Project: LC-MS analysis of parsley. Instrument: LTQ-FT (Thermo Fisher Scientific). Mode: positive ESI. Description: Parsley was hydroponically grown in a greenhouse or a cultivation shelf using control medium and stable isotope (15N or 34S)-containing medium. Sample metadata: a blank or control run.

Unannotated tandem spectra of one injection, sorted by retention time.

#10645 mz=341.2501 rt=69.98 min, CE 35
mz  Relative
120.9968  0.029
135.0813  0.034
146.9529  0.021
149.1564  0.022
161.0309  0.026
175.0312  0.021
305.3619  0.031
323.2405  1.000

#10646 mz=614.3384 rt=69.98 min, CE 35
mz  Relative
287.0887  0.067
316.1511  0.080
331.2269  0.052
346.8141  0.065
359.9498  0.054
371.3718  0.057
409.3528  0.090
497.0909  0.052
498.3823  0.083
508.4627  0.048
520.4617  0.056
547.4644  0.051
567.7525  0.162
568.3569  0.196
576.2420  0.052
577.5564  0.087
586.4334  0.135
591.6567  0.054
595.4145  0.227
596.4993  1.000
597.3782  0.240
604.9780  0.133

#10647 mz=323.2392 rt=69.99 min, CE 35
mz  Relative
94.9748  0.100
106.9783  0.073
121.0321  0.145
135.0315  0.185
149.1651  0.102
155.0064  0.093
171.0052  0.095
183.1126  0.148
197.0885  0.114
235.2079  0.086
239.1107  0.072
247.1649  0.290
263.2056  0.071
267.2653  0.081
268.2087  0.146
277.2730  0.179
281.1415  0.144
282.0145  0.074
287.3039  0.184
295.1802  0.083
305.2010  1.000
308.2193  0.163

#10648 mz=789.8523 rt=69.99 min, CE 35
mz  Relative
275.1788  0.053
285.2419  0.051
303.3170  0.047
350.8270  0.053
415.2361  0.057
463.3354  0.150
518.9268  0.047
591.5760  0.057
654.9229  0.063
684.1514  0.085
707.3610  0.104
728.0781  0.089
743.3956  0.228
746.1245  0.273
749.9952  0.198
765.3720  0.159
766.5768  0.101
771.4056  1.000
772.3990  0.627
773.3316  0.081
775.9165  0.151
781.5795  0.043

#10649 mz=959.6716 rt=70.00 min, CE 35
mz  Relative
335.2802  0.110
363.3463  0.115
571.1998  0.329
614.8266  0.099
770.8949  0.222
787.8885  0.204
818.0490  0.147
824.3278  0.176
835.6957  0.160
861.6550  0.074
890.1429  0.048
912.9174  0.641
915.7460  0.223
918.8648  0.176
922.9065  0.160
923.7867  0.081
927.6462  0.787
936.5388  0.296
940.8419  0.368
941.6884  1.000
942.7261  0.143
945.4510  0.102

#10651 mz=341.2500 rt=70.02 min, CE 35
mz  Relative
109.0522  0.025
121.0803  0.031
135.1006  0.037
161.0146  0.023
175.0278  0.021
217.0681  0.024
231.2779  0.023
299.1529  0.023
305.3693  0.032
323.2361  1.000

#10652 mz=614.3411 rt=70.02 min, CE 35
mz  Relative
237.0229  0.072
388.8654  0.084
397.4700  0.073
428.7559  0.069
436.2462  0.085
441.2726  0.088
462.0316  0.073
485.4141  0.118
500.2181  0.104
548.4325  0.080
560.2073  0.073
569.1812  0.099
574.3091  0.104
575.9454  0.080
586.7520  0.151
591.7701  0.108
593.5084  0.126
595.1050  0.221
596.4466  1.000
597.3817  0.200
599.1287  0.291
601.9158  0.203

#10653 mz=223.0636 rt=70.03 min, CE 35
mz  Relative
152.0161  0.048
207.0193  1.000
208.9708  0.129

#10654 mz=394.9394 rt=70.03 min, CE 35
mz  Relative
335.2805  0.032
341.4061  0.024
348.1884  0.028
349.2772  0.021
352.8321  0.025
376.3553  0.143
377.2900  1.000
378.0048  0.027

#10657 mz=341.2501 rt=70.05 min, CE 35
mz  Relative
120.9775  0.028
135.0174  0.034
147.0843  0.022
149.0837  0.021
247.2105  0.045
305.2195  0.026
323.2619  1.000

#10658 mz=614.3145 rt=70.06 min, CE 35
mz  Relative
192.9370  0.127
283.3112  0.139
286.9755  0.098
322.1719  0.154
335.3872  0.116
363.0428  0.206
374.9480  0.120
403.0784  0.126
417.4515  0.098
418.4083  0.112
437.2000  0.135
493.5469  0.117
530.6446  0.282
539.9897  0.220
543.6117  0.149
567.8954  0.257
573.0064  0.097
584.5369  0.101
595.4196  1.000
596.2646  0.500
597.2088  0.586
606.1201  0.114

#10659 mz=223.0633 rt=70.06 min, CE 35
mz  Relative
151.9894  0.039
206.9932  1.000
209.0253  0.146

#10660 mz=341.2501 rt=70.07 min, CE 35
mz  Relative
109.0617  0.035
121.0769  0.034
135.0895  0.030
147.0399  0.031
149.1689  0.024
161.0502  0.021
175.0837  0.022
217.1997  0.023
247.2817  0.047
296.2838  0.029
306.3118  0.025
323.3093  0.601
324.2939  1.000

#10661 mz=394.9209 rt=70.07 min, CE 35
mz  Relative
348.4295  0.024
349.3646  0.021
376.3869  0.156
377.2621  1.000
386.2539  0.023

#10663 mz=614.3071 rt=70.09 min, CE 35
mz  Relative
228.1653  0.181
267.0334  0.102
331.3629  0.078
341.1484  0.093
434.8469  0.125
439.6767  0.096
463.0649  0.089
509.3653  0.263
519.4291  0.088
521.1263  0.090
524.4918  0.209
539.5206  0.082
543.4955  0.085
551.9761  0.079
555.8621  0.133
567.6697  0.202
568.7824  0.095
569.7287  0.108
578.6850  0.137
591.3137  0.165
596.0718  1.000
597.3251  0.146

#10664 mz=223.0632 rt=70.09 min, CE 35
mz  Relative
152.0341  0.042
207.0205  1.000
209.0128  0.119

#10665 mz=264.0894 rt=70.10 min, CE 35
mz  Relative
77.0882  0.072
87.9670  0.119
119.1278  0.076
125.0831  0.224
137.0330  0.101
154.0832  0.118
169.1404  0.126
180.0473  0.172
182.0549  0.184
192.1511  0.475
202.1698  0.157
203.2142  0.133
218.1063  0.164
236.1374  0.174
236.8873  0.100
242.1498  0.207
243.1080  0.169
245.1683  0.114
246.1747  1.000
247.2414  0.128
249.2435  0.147
258.0442  0.101

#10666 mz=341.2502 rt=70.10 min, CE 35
mz  Relative
120.9673  0.040
135.1033  0.042
147.0663  0.033
149.0849  0.023
160.9065  0.037
173.1774  0.023
189.1552  0.031
231.1146  0.033
247.2609  0.051
323.2999  0.679
324.3197  1.000

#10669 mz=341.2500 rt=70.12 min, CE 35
mz  Relative
307.3467  0.039
325.3052  1.000

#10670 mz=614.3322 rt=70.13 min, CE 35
mz  Relative
317.2499  0.102
356.9969  0.096
406.9611  0.143
415.2719  0.172
426.4424  0.154
480.9853  0.089
487.0696  0.192
550.7613  0.088
553.1693  0.103
554.5958  0.208
568.0455  0.455
569.1695  0.093
572.5562  0.117
578.1361  0.126
578.7594  0.101
587.6126  0.094
590.9995  0.087
595.4352  0.132
596.1384  1.000
597.2927  0.756
598.4455  0.340
604.9899  0.330

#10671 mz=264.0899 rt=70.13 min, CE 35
mz  Relative
120.1279  0.091
120.9291  0.113
123.0965  0.275
124.0308  0.107
135.0649  0.105
135.9928  0.061
147.1782  0.100
161.1561  0.058
163.1906  0.148
190.0433  0.116
202.0977  0.099
203.2178  0.132
206.0982  0.115
217.9800  0.385
222.2525  0.201
223.0531  1.000
236.0083  0.182
246.1563  0.893
246.9573  0.066
248.0027  0.080
252.2182  0.288
254.8040  0.084

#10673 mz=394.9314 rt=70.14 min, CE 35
mz  Relative
255.1803  0.021
337.2656  0.027
349.2131  0.021
351.2607  0.024
353.8012  0.026
358.2372  0.044
376.6881  0.292
377.3061  1.000

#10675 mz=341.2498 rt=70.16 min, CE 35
mz  Relative
307.2375  0.043
314.3497  0.100
325.3170  1.000

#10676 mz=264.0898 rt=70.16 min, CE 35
mz  Relative
92.9387  0.109
108.0704  0.060
136.1388  0.055
137.1101  0.096
149.0806  0.104
154.1470  0.102
162.9540  0.061
178.1750  0.060
180.0008  0.083
189.2289  0.078
192.0217  0.186
193.9386  0.108
218.0557  0.153
220.1624  0.118
222.8094  0.372
228.2265  0.148
236.1938  0.122
245.0625  0.075
246.0688  1.000
249.2441  0.102
255.3119  0.102
261.2793  0.189

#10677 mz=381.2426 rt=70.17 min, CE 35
mz  Relative
339.9326  0.043
363.2260  1.000
364.2845  0.034
372.6593  0.024

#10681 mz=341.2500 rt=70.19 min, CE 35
mz  Relative
307.2670  0.049
325.3018  1.000

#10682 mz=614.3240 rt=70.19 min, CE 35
mz  Relative
239.1788  0.074
277.0815  0.056
307.3758  0.136
367.4145  0.063
381.2582  0.077
402.9770  0.110
409.3229  0.073
411.1504  0.083
476.3217  0.050
523.0187  0.146
524.5584  0.084
542.9033  0.056
545.1290  0.083
546.8218  0.074
568.1191  0.222
569.3377  0.076
571.2928  0.073
578.4580  0.151
579.1053  0.106
596.1052  1.000
597.1714  0.203
599.3377  0.094

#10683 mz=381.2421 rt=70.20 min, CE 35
mz  Relative
233.1837  0.026
321.2120  0.025
322.7330  0.025
338.9620  0.029
340.0564  0.024
345.2352  0.022
352.3687  0.021
362.2480  0.047
363.3660  1.000
371.6864  0.026

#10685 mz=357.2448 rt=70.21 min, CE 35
mz  Relative
199.1155  0.027
245.0641  0.045
263.0131  0.042
311.2382  0.027
316.0958  0.069
321.3817  0.100
339.3640  1.000
340.3827  0.093

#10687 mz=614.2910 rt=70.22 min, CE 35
mz  Relative
221.1011  0.083
307.2654  0.128
322.7505  0.078
386.3893  0.098
397.4342  0.100
463.4724  0.086
487.8733  0.078
512.4515  0.086
528.4312  0.108
539.4460  0.267
541.4290  0.184
551.0917  0.111
553.5257  0.123
556.3553  0.107
567.2438  0.170
568.1899  0.263
590.6584  0.109
593.4550  0.182
595.5312  0.890
596.4154  1.000
597.2266  0.375
604.7892  0.107

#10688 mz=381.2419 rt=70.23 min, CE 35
mz  Relative
321.2975  0.025
323.2218  0.026
335.2429  0.021
337.2844  0.023
350.2481  0.023
363.2296  1.000

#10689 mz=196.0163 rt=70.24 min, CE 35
mz  Relative
97.1197  0.028
110.0206  0.023
116.9594  0.024
124.0395  0.033
125.0283  0.037
133.0324  0.068
135.1401  0.045
138.0892  0.884
139.0429  0.198
150.1446  0.025
151.0943  0.039
151.9043  0.114
153.9904  0.045
154.9154  1.000
163.0469  0.041
167.1598  0.029
168.1893  0.026
172.9199  0.048
177.1553  0.183
178.1916  0.086

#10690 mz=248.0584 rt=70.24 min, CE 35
mz  Relative
207.0301  1.000
209.0092  0.065
224.9477  0.229

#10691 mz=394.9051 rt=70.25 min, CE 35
mz  Relative
213.2149  0.023
283.3025  0.023
300.3667  0.021
301.3720  0.027
335.2487  0.021
341.2650  0.022
348.3837  0.040
349.1669  0.024
354.1789  0.026
377.2892  1.000

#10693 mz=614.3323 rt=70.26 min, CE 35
mz  Relative
313.3246  0.052
441.4154  0.060
445.2198  0.055
462.9585  0.084
464.1292  0.054
483.5511  0.049
491.2379  0.070
498.4423  0.059
521.0686  0.210
541.4673  0.064
543.3377  0.071
550.4501  0.075
567.3718  0.063
568.7222  0.229
572.9547  0.202
585.5411  0.081
595.2543  0.197
596.2598  1.000
597.3815  0.207
598.9801  0.153
604.5366  0.052
606.2335  0.056

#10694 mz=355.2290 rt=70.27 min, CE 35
mz  Relative
225.2499  0.025
243.1909  0.023
261.2248  0.029
266.9507  0.026
284.8968  0.022
313.3126  0.046
314.0135  0.122
319.3831  0.049
326.3853  0.608
331.2675  0.026
337.2829  1.000

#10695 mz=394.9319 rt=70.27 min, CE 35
mz  Relative
337.3625  0.022
348.3647  0.040
349.2944  0.035
353.6762  0.036
377.2661  1.000

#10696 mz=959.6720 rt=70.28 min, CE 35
mz  Relative
615.5779  0.577
647.1863  0.088
663.6043  0.115
676.7291  0.612
731.1474  0.270
785.8211  0.206
814.7963  0.534
841.9904  0.494
863.6040  0.306
907.2913  0.206
909.4395  0.681
913.5353  0.735
914.1739  1.000
918.3732  0.161
922.7216  0.218
923.7762  0.105
929.5496  0.615
937.9793  0.278
940.6479  0.393
941.3896  0.199

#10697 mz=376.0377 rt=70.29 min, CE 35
mz  Relative
200.7596  0.117
255.2184  0.214
271.0030  0.474
313.2830  0.161
314.7667  0.120
317.1908  0.171
319.2983  0.258
320.3421  0.220
329.3037  0.164
330.3702  0.182
334.7268  0.924
335.3382  0.160
339.2858  0.154
342.8404  0.272
355.1206  0.145
356.1464  0.119
357.2368  1.000
358.2006  0.799
359.2613  0.201
361.2860  0.123
366.8108  0.250
367.7618  0.248

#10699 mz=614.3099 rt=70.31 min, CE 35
mz  Relative
284.2534  0.097
315.2969  0.132
357.9554  0.123
374.8036  0.106
376.3792  0.108
439.8785  0.142
443.6541  0.135
454.3390  0.116
509.2615  0.140
514.4883  0.120
520.3283  0.098
526.2453  0.090
535.6960  0.134
550.4776  0.101
553.5559  0.088
557.9837  0.135
568.0339  0.320
591.0411  0.183
595.3922  0.301
596.3156  1.000
597.4158  0.570
605.9391  0.108

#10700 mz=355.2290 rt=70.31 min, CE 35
mz  Relative
243.3011  0.023
261.2401  0.031
267.0622  0.029
309.3658  0.021
313.7709  0.131
326.4047  0.646
331.2216  0.029
337.3171  1.000

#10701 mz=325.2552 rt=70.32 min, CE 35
mz  Relative
95.0350  0.034
109.1440  0.038
123.0317  0.023
142.9547  0.023
151.0977  0.026
169.1103  0.043
170.9617  0.029
181.0856  0.022
213.0389  0.037
225.2354  0.021
247.2323  0.112
268.1607  0.309
269.2252  1.000
279.0645  0.091
283.2289  0.026
284.0603  0.030
289.2282  0.036
297.1158  0.020
307.2418  0.438

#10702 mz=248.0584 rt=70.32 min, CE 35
mz  Relative
207.0102  1.000
209.0730  0.063
224.9536  0.210

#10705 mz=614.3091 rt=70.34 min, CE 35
mz  Relative
227.2077  0.141
252.9628  0.109
281.1862  0.141
319.3751  0.236
369.0509  0.158
491.1502  0.111
521.6275  0.250
525.3018  0.141
530.5097  0.158
536.9604  0.163
566.9703  0.167
567.8627  0.299
577.6271  0.205
578.6578  0.156
590.7126  0.219
595.5182  0.778
596.5555  1.000
597.3161  0.487
598.6728  0.158
599.3306  0.209
604.8245  0.267
606.2783  0.185

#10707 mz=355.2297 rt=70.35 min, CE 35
mz  Relative
187.1424  0.022
225.2140  0.031
243.1605  0.026
261.2128  0.028
267.0517  0.028
309.0863  0.020
313.7565  0.226
319.2865  0.053
326.3990  0.747
331.3427  0.032
337.2600  1.000

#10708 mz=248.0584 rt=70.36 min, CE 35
mz  Relative
207.0192  1.000
209.0806  0.064
224.9954  0.224

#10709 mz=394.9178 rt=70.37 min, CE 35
mz  Relative
353.8668  0.020
367.3115  0.029
375.2746  0.032
376.4374  0.125
377.3995  1.000

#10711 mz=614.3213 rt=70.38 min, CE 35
mz  Relative
294.8962  0.100
351.3898  0.079
392.4052  0.129
402.0165  0.110
463.3896  0.111
488.1288  0.089
493.5134  0.234
514.2219  0.132
524.5992  0.117
526.3310  0.129
555.5318  0.121
568.2549  0.188
571.8817  0.140
577.3666  0.208
578.1744  0.101
583.3500  0.212
591.6122  0.117
595.4261  0.505
596.1105  1.000
596.7993  0.665
597.5012  0.297
604.4440  0.097

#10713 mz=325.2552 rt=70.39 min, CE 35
mz  Relative
94.9494  0.034
109.0196  0.030
123.1540  0.029
143.0864  0.025
157.1416  0.027
165.0566  0.024
171.0842  0.043
185.0758  0.030
197.1464  0.028
211.0792  0.030
213.1338  0.027
225.1538  0.024
268.0907  0.355
269.1723  1.000
279.1883  0.093
297.1085  0.021
307.1845  0.386

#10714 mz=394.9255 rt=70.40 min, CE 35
mz  Relative
269.3233  0.042
299.3149  0.020
376.3116  0.151
377.3362  1.000

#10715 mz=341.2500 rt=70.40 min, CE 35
mz  Relative
109.0497  0.021
121.0764  0.051
135.0655  0.041
149.0939  0.025
175.1050  0.020
203.0983  0.021
217.1694  0.022
231.0841  0.021
247.1917  0.043
248.1548  0.029
313.6976  0.031
323.2476  0.737
324.3002  1.000

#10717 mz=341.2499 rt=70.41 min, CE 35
mz  Relative
109.0776  0.021
121.0912  0.038
135.1500  0.037
148.9564  0.021
231.1265  0.020
245.3015  0.022
247.3112  0.039
305.3044  0.026
323.2385  1.000

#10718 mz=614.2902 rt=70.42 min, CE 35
mz  Relative
306.3811  0.119
339.0709  0.097
365.4509  0.100
369.3105  0.127
412.3596  0.139
415.7039  0.116
427.4030  0.098
492.9908  0.219
507.4608  0.160
552.1752  0.101
553.3265  0.097
557.2935  0.126
567.8249  0.290
569.3672  0.107
579.7265  0.093
595.5108  0.740
596.3078  1.000
597.3319  0.103
600.5069  0.137
601.5886  0.156
605.0839  0.450
606.0176  0.085

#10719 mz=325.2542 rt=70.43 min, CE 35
mz  Relative
109.0959  0.038
129.0983  0.020
149.0080  0.023
155.1184  0.022
169.1893  0.032
171.1394  0.026
183.0915  0.036
185.1874  0.020
197.1734  0.024
212.1095  0.027
213.1086  0.033
225.1808  0.028
268.1819  0.386
269.2545  1.000
279.0909  0.056
284.0434  0.051
289.2963  0.027
307.2950  0.405

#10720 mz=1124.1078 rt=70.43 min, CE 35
mz  Relative
778.3884  0.417
779.2976  0.223
842.6158  0.297
859.8748  0.402
880.3207  0.119
891.0581  0.402
892.1467  0.506
906.4359  0.065
990.3148  0.208
991.2062  0.429
992.2167  1.000
1040.1879  0.814
1063.4246  0.470
1076.0793  0.560
1080.0103  0.361
1087.6467  0.511
1098.3114  0.102
1099.6199  0.768
1105.4702  0.670

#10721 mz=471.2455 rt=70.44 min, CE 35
mz  Relative
176.9284  0.146
217.9255  0.481
233.7849  0.097
261.3069  0.026
313.3071  0.057
384.1318  0.060
396.8543  0.026
409.8874  0.023
412.3552  0.035
415.3667  0.033
424.8894  0.092
430.0620  1.000
430.6950  0.023
435.3799  0.025
445.2624  0.021
447.1669  0.174
448.0015  0.142
453.1017  0.115
456.4809  0.029

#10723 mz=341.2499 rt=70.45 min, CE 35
mz  Relative
109.0907  0.024
120.9739  0.024
135.0953  0.027
146.9786  0.025
148.9642  0.031
161.0387  0.026
305.2481  0.023
323.2639  1.000

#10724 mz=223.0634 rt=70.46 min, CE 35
mz  Relative
152.0252  0.043
207.0488  1.000
208.9607  0.132

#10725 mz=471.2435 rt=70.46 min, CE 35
mz  Relative
176.8065  0.089
218.0365  0.466
233.9136  0.036
257.7669  0.025
307.7866  0.024
384.2653  0.071
386.1595  0.024
397.3222  0.023
399.2454  0.038
411.6538  0.023
415.6618  0.027
424.9870  0.086
426.3690  0.048
430.1179  1.000
435.3947  0.049
437.3372  0.024
446.3030  0.044
447.1793  0.162
447.9577  0.181
452.5041  0.073
453.3227  0.260
462.1956  0.050

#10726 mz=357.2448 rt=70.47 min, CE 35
mz  Relative
245.2796  0.047
311.1572  0.028
315.8573  0.086
320.7737  0.021
321.3948  0.095
339.3438  1.000
340.3613  0.038

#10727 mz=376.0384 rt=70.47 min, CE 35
mz  Relative
125.0591  0.054
152.9046  0.059
226.2148  0.055
256.2879  0.335
259.2609  0.062
263.2772  0.093
267.0502  0.071
271.2703  0.392
313.3571  0.241
318.3140  0.056
319.2216  0.176
322.1775  0.076
329.0105  0.100
333.0197  0.197
334.8983  0.312
339.3556  0.301
340.3042  0.093
348.8719  0.081
357.3341  1.000
358.3786  0.915
359.1929  0.066
367.1774  0.363

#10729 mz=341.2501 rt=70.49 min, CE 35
mz  Relative
109.0562  0.024
121.0503  0.028
135.0096  0.034
231.0855  0.022
305.2801  0.027
323.2703  1.000

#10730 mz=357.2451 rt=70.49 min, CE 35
mz  Relative
245.1926  0.046
269.1695  0.042
316.3277  0.033
321.3681  0.114
327.1773  0.022
339.3309  1.000
348.1571  0.025
